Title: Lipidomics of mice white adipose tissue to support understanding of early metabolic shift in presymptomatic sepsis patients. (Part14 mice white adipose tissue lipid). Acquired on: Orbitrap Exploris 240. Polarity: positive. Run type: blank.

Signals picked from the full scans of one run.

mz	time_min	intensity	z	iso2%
734.527	8.15	5.3e4	-	-
579.362	8.16	6.6e4	2	-
820.601	8.16	5.6e4	2	-
601.374	8.16	5.1e4	-	-
584.438	8.16	4.7e4	-	-
1127.165	8.17	8.3e4	-	-
529.414	8.17	5.6e4	-	-
390.401	8.17	4.9e4	-	-
753.063	8.18	1.0e5	-	-
643.484	8.18	8.8e4	-	-
765.063	8.18	7.2e4	-	-
617.384	8.18	6.5e4	-	-
434.853	8.18	6.3e4	-	-
541.450	8.18	5.7e4	-	-
609.881	8.18	5.5e4	-	-
645.400	8.18	5.3e4	-	-
371.227	8.18	5.2e4	-	-
716.519	8.18	5.1e4	-	-
329.005	8.18	4.7e4	-	-
850.134	8.20	7.2e4	-	-
245.100	8.20	7.0e4	-	-
593.442	8.20	7.0e4	-	-
745.547	8.20	6.7e4	-	-
782.080	8.20	6.4e4	-	-
480.850	8.20	5.8e4	-	-
772.068	8.20	5.7e4	-	-
631.894	8.20	5.1e4	-	-
286.927	8.20	4.8e4	-	-
518.369	8.20	4.8e4	-	-
728.820	8.21	9.5e4	-	-
759.228	8.21	8.7e4	-	-
396.785	8.21	8.6e4	-	-
789.578	8.21	8.1e4	-	-
723.540	8.21	7.3e4	-	-
778.915	8.21	6.7e4	-	-
666.000	8.21	5.2e4	-	-
322.002	8.21	5.0e4	-	-
227.451	8.21	4.8e4	-	-
806.092	8.22	1.2e5	-	-
912.586	8.22	7.9e4	-	-
840.122	8.22	7.1e4	-	-
396.283	8.22	6.6e4	-	-
289.940	8.22	4.8e4	-	-
791.569	8.23	1.2e5	-	-
905.553	8.23	1.1e5	-	-
673.415	8.23	6.1e4	-	-
695.523	8.23	5.1e4	-	-
788.576	8.23	4.8e4	-	-
837.565	8.24	2.1e5	1	-
739.888	8.24	8.9e4	3	-
730.534	8.24	8.1e4	-	-
720.874	8.24	7.9e4	-	-
764.562	8.24	6.4e4	-	-
724.040	8.24	6.4e4	-	-
436.400	8.24	6.3e4	-	-
981.596	8.24	6.3e4	-	-
334.915	8.24	5.7e4	-	-
757.554	8.24	5.3e4	-	-
937.571	8.25	8.0e4	-	-
843.583	8.25	7.9e4	-	-
821.592	8.25	6.8e4	-	-
714.526	8.25	6.7e4	-	-
868.646	8.25	5.6e4	-	-
300.202	8.25	5.4e4	-	-
379.305	8.25	5.1e4	-	-
540.410	8.25	5.0e4	-	-
749.548	8.25	4.9e4	-	-
203.086	8.26	1.4e5	-	-
806.257	8.26	1.0e5	-	-
792.571	8.26	8.5e4	-	-
759.568	8.26	7.7e4	-	-
743.544	8.26	7.6e4	-	-
701.193	8.26	6.0e4	-	-
745.457	8.26	5.9e4	-	-
597.224	8.26	5.9e4	-	-
607.458	8.26	5.1e4	-	-
781.581	8.27	8.2e4	-	-
551.345	8.27	7.4e4	-	-
733.547	8.27	7.3e4	-	-
806.592	8.27	5.9e4	-	-
906.557	8.27	5.8e4	-	-
574.432	8.27	5.0e4	-	-
864.395	8.28	9.9e4	-	-
203.081	8.28	9.7e4	-	-
549.416	8.28	7.3e4	2	-
760.223	8.28	5.6e4	-	-
864.640	8.29	9.1e4	-	-
751.601	8.29	5.8e4	-	-
746.562	8.29	5.1e4	-	-
731.038	8.29	5.1e4	-	-
681.997	8.29	5.0e4	-	-
274.975	8.29	4.7e4	-	-
680.480	8.30	1.1e5	-	-
477.302	8.30	6.5e4	-	-
681.488	8.34	8.5e4	-	-
830.608	8.34	5.1e4	-	-
740.553	8.34	4.9e4	-	-
779.246	8.36	5.7e4	-	-
788.232	8.48	5.1e4	-	-
789.238	8.49	4.9e4	1	-
201.008	8.55	5.9e4	-	-
878.905	8.55	4.7e4	-	-
289.940	8.57	4.9e4	-	-
751.551	8.60	5.2e4	-	-
745.548	8.74	5.7e4	-	-
718.534	8.81	5.2e4	-	-
379.014	8.85	1.5e5	-	-
774.563	8.85	6.5e4	-	-
789.235	8.97	5.1e4	-	-
654.211	9.01	7.3e4	1	41
893.665	9.09	4.7e4	-	-
744.261	9.20	9.4e4	1	-
677.335	9.22	5.0e4	-	-
282.905	9.25	2.3e5	-	-
908.177	9.26	5.1e4	-	-
740.550	9.29	4.7e4	-	-
511.355	9.30	6.5e4	1	-
776.572	9.31	5.6e4	-	-
1194.818	9.36	7.5e4	1	-
836.218	9.43	7.2e4	1	-
834.219	9.45	9.2e4	-	-
835.220	9.49	7.6e4	-	-
779.248	9.49	4.8e4	-	-
907.925	9.54	5.3e4	-	-
818.279	9.59	2.0e5	1	68
690.264	9.62	1.3e5	1	-
922.686	9.63	5.9e4	-	-
788.233	9.64	2.2e5	1	58
835.620	9.64	5.0e4	-	-
379.014	9.86	1.7e5	-	-
469.798	9.86	5.8e4	-	-
936.948	9.86	4.7e4	-	-
513.843	9.93	1.8e5	-	-
778.582	10.04	4.9e4	-	-
682.180	10.05	4.8e4	-	-
731.536	10.07	4.8e4	-	-
834.219	10.12	2.2e5	-	-
631.895	10.13	4.7e4	-	-
835.221	10.14	2.1e5	-	-
837.219	10.14	8.5e4	1	-
798.596	10.16	4.8e4	3	-
778.582	10.17	4.7e4	-	-
847.619	10.18	4.7e4	-	-
617.385	10.22	6.2e4	-	-
780.572	10.22	5.4e4	-	-
720.874	10.22	4.8e4	-	-
898.167	10.24	4.9e4	-	-
836.219	10.26	1.6e5	-	-
753.565	10.27	7.6e4	-	-
789.577	10.27	5.9e4	-	-
681.845	10.27	5.5e4	-	-
817.943	10.28	4.8e4	-	-
687.507	10.30	6.7e4	-	-
951.708	10.32	6.9e4	-	-
815.598	10.32	5.6e4	-	-
869.145	10.35	5.3e4	-	-
418.880	10.38	8.3e4	-	-
637.469	10.38	5.0e4	-	-
739.887	10.39	5.3e4	-	-
789.578	10.39	5.2e4	-	-
595.873	10.40	5.7e4	-	-
734.527	10.42	4.9e4	1	-
798.262	10.45	5.3e4	-	-
223.064	10.49	9.2e4	-	-
898.168	10.50	5.0e4	-	-
731.535	10.51	5.7e4	-	-
817.276	10.51	5.1e4	-	-
864.634	10.51	4.8e4	-	-
797.929	10.52	5.4e4	-	-
615.455	10.53	7.7e4	-	-
743.544	10.53	6.0e4	-	-
791.588	10.53	5.4e4	-	-
707.496	10.55	6.3e4	-	-
703.507	10.55	4.7e4	-	-
1026.319	10.56	7.3e4	1	-
636.981	10.56	6.2e4	-	-
701.193	10.57	4.7e4	-	-
1055.352	10.58	6.4e4	-	-
739.553	10.59	1.6e5	-	-
686.440	10.59	1.5e5	-	-
1056.351	10.59	7.8e4	1	-
425.915	10.59	6.7e4	-	-
366.865	10.59	6.7e4	-	-
1054.352	10.59	5.9e4	-	-
662.497	10.59	5.8e4	-	-
718.533	10.59	5.1e4	-	-
672.491	10.59	5.1e4	-	-
668.619	10.60	1.2e5	1	-
701.408	10.61	1.9e5	1	-
721.507	10.61	6.6e4	-	-
725.529	10.61	5.6e4	1	-
1398.990	10.61	5.3e4	-	-
751.561	10.62	1.1e5	-	-
776.576	10.62	7.5e4	-	-
795.582	10.62	4.9e4	-	-
721.207	10.62	4.7e4	-	-
217.105	10.63	5.2e4	-	-
927.189	10.63	4.7e4	-	-
706.495	10.64	7.1e4	-	-
798.263	10.64	5.6e4	3	-
965.967	10.64	4.7e4	2	-
740.555	10.66	6.5e4	-	-
687.507	10.66	5.5e4	-	-
1399.994	10.66	5.1e4	-	-
762.559	10.66	5.1e4	-	-
687.443	10.66	5.0e4	-	-
750.559	10.67	1.9e5	-	-
350.892	10.67	1.8e5	-	-
724.536	10.67	1.0e5	-	-
839.625	10.67	5.5e4	-	-
716.523	10.70	6.3e4	-	-
220.935	10.71	1.1e5	-	-
537.535	10.71	1.0e5	1	-
513.824	10.71	4.8e4	-	-
670.242	10.73	5.3e4	1	-
753.561	10.74	5.5e4	-	-
480.850	10.78	5.4e4	-	-
662.498	10.78	5.3e4	-	-
607.458	10.78	4.8e4	-	-
818.593	10.79	5.6e4	-	-
610.625	10.81	8.9e4	1	-
740.222	10.81	6.5e4	-	-
789.577	10.81	5.2e4	-	-
681.845	10.87	4.8e4	-	-
820.602	10.88	5.5e4	-	-
749.548	10.92	5.4e4	-	-
219.174	10.96	5.4e4	-	-
778.583	10.98	4.9e4	-	-
777.234	11.01	5.1e4	-	-
730.534	11.03	5.7e4	-	-
593.443	11.05	5.1e4	-	-
731.535	11.06	5.8e4	-	-
789.577	11.07	5.3e4	-	-
357.927	11.11	8.5e4	-	-
624.138	11.11	5.3e4	-	-
817.276	11.11	5.2e4	-	-
811.602	11.12	4.9e4	-	-
875.651	11.14	5.3e4	-	-
725.526	11.17	5.0e4	-	-
787.989	11.18	5.2e4	-	-
820.602	11.25	5.5e4	-	-
340.864	11.26	4.7e4	-	-
817.942	11.27	5.0e4	-	-
898.168	11.29	4.9e4	-	-
868.645	11.37	4.8e4	-	-
759.902	11.58	4.8e4	-	-
322.002	11.60	4.9e4	-	-
272.876	11.76	6.0e4	-	-
681.845	11.80	4.7e4	-	-
662.498	11.81	5.6e4	3	-
803.588	11.87	4.7e4	-	-
762.560	11.93	4.8e4	-	-
811.606	11.96	6.1e4	-	-
832.607	12.11	5.7e4	-	-
778.582	12.11	5.6e4	-	-
226.891	12.18	7.1e4	-	-
745.548	12.21	7.2e4	-	-
721.206	12.24	5.1e4	-	-
798.595	12.25	5.5e4	-	-
760.225	12.25	4.9e4	-	-
910.238	12.30	4.7e4	1	-
908.237	12.33	5.8e4	1	-
779.248	12.33	5.2e4	-	-
741.265	12.40	4.9e4	-	-
820.602	12.50	5.3e4	-	-
892.298	12.62	1.5e5	1	65
789.577	12.65	4.9e4	-	-
469.799	12.71	8.1e4	-	-
745.549	12.74	4.9e4	-	-
908.237	12.75	6.5e4	1	82
862.252	12.77	9.3e4	1	79
753.560	12.82	4.8e4	-	-
718.295	12.92	1.4e5	1	-
875.987	13.04	6.8e4	-	-
499.816	13.04	5.4e4	-	-
543.340	13.05	1.1e5	-	-
631.895	13.06	5.9e4	-	-
568.348	13.06	5.7e4	-	-
413.266	13.06	4.8e4	-	-
666.001	13.07	5.3e4	-	-
587.367	13.08	1.1e5	2	-
726.533	13.08	9.5e4	-	-
690.500	13.08	8.2e4	-	-
717.440	13.08	7.3e4	-	-
1034.679	13.08	7.1e4	-	-
637.469	13.08	6.4e4	-	-
672.527	13.08	6.2e4	-	-
571.429	13.08	5.8e4	-	-
551.345	13.09	8.0e4	-	-
484.384	13.10	2.2e5	-	-
780.071	13.10	9.3e4	-	-
609.380	13.10	8.5e4	-	-
312.363	13.10	7.9e4	-	-
425.365	13.10	7.0e4	-	-
614.409	13.10	6.2e4	-	-
497.424	13.10	6.0e4	-	-
256.300	13.10	6.0e4	-	-
1053.032	13.11	1.6e5	-	-
521.327	13.11	1.1e5	-	-
864.525	13.11	9.9e4	-	-
980.595	13.11	9.7e4	-	-
573.359	13.11	8.8e4	-	-
785.575	13.11	8.5e4	-	-
440.358	13.12	2.2e5	-	-
780.573	13.12	1.8e5	-	-
952.578	13.12	1.1e5	-	-
646.474	13.12	1.0e5	-	-
813.262	13.12	9.0e4	-	-
528.411	13.14	2.2e5	-	-
716.438	13.14	1.7e5	-	-
760.392	13.14	1.7e5	-	-
1053.779	13.14	1.6e5	-	-
661.497	13.14	1.5e5	-	-
985.726	13.14	1.5e5	-	-
672.411	13.14	1.3e5	-	-
738.045	13.14	1.2e5	-	-
800.585	13.14	1.2e5	-	-
927.188	13.14	1.2e5	-	-
702.537	13.14	1.1e5	-	-
768.563	13.14	1.0e5	-	-
615.454	13.14	1.0e5	-	-
574.433	13.14	9.0e4	-	-
894.661	13.14	8.5e4	-	-
858.241	13.15	1.9e5	-	-
426.343	13.15	1.6e5	-	-
644.495	13.15	1.5e5	-	-
708.369	13.15	1.5e5	-	-
797.082	13.16	1.9e5	-	-
396.332	13.16	1.8e5	-	-
850.131	13.16	1.6e5	-	-
875.985	13.16	1.6e5	-	-
377.326	13.16	1.2e5	-	-
600.468	13.17	2.1e5	-	-
817.943	13.17	1.9e5	-	-
1007.728	13.17	1.8e5	-	-
610.185	13.17	1.2e5	-	-
782.722	13.17	1.2e5	-	-
770.064	13.18	1.4e5	-	-
724.038	13.19	2.3e5	-	-
704.515	13.19	2.0e5	-	-
658.512	13.19	2.0e5	-	-
846.233	13.19	1.9e5	-	-
884.648	13.19	1.9e5	-	-
791.744	13.19	1.9e5	-	-
793.583	13.19	1.8e5	3	-
228.105	13.19	1.8e5	-	-
851.624	13.20	2.1e5	-	-
662.498	13.20	2.0e5	-	-
767.729	13.20	1.9e5	-	-
829.609	13.20	1.9e5	-	-
791.912	13.20	1.7e5	-	-
711.524	13.21	2.0e5	-	-
770.943	13.21	2.0e5	-	-
736.041	13.21	1.9e5	-	-
837.290	13.22	2.1e5	-	-
739.886	13.22	2.1e5	-	-
726.963	13.22	2.0e5	-	-
752.720	13.22	1.9e5	-	-
1062.775	13.22	1.7e5	-	-
424.363	13.23	2.3e5	-	-
643.484	13.23	1.7e5	-	-
894.997	13.25	2.2e5	-	-
913.669	13.27	2.0e5	-	-
1082.801	13.28	2.3e5	-	-
946.692	13.28	2.3e5	-	-
584.473	13.28	2.2e5	-	-
921.675	13.30	2.4e5	-	-
800.035	13.31	2.3e5	-	-
791.695	13.37	2.2e5	-	-
994.990	13.37	2.2e5	-	-
816.265	13.37	2.2e5	-	-
785.249	13.38	2.0e5	-	-
751.335	13.38	1.8e5	-	-
806.150	13.39	2.2e5	-	-
748.549	13.39	2.2e5	-	-
824.449	13.39	2.0e5	-	-
725.831	13.40	2.2e5	-	-
624.640	13.40	1.7e5	-	-
791.478	13.40	1.7e5	-	-
964.708	13.40	1.6e5	-	-
1256.179	13.41	2.2e5	2	-
843.463	13.41	2.0e5	2	-
859.260	13.41	2.0e5	-	-
1140.847	13.41	1.8e5	-	-
533.280	13.41	1.4e5	-	-
725.688	13.42	2.3e5	-	-
752.562	13.42	2.3e5	-	-
1285.449	13.42	2.3e5	-	-
587.549	13.42	2.3e5	-	-
733.980	13.42	2.1e5	-	-
872.819	13.42	1.8e5	-	-
734.123	13.42	1.6e5	-	-
1285.195	13.42	1.4e5	2	-
464.373	13.42	1.4e5	-	-
750.706	13.43	2.3e5	-	-
882.657	13.43	2.3e5	-	-
1020.558	13.43	2.3e5	-	-
904.272	13.43	2.2e5	-	-
1270.938	13.43	2.2e5	2	-
1055.584	13.43	2.2e5	-	-
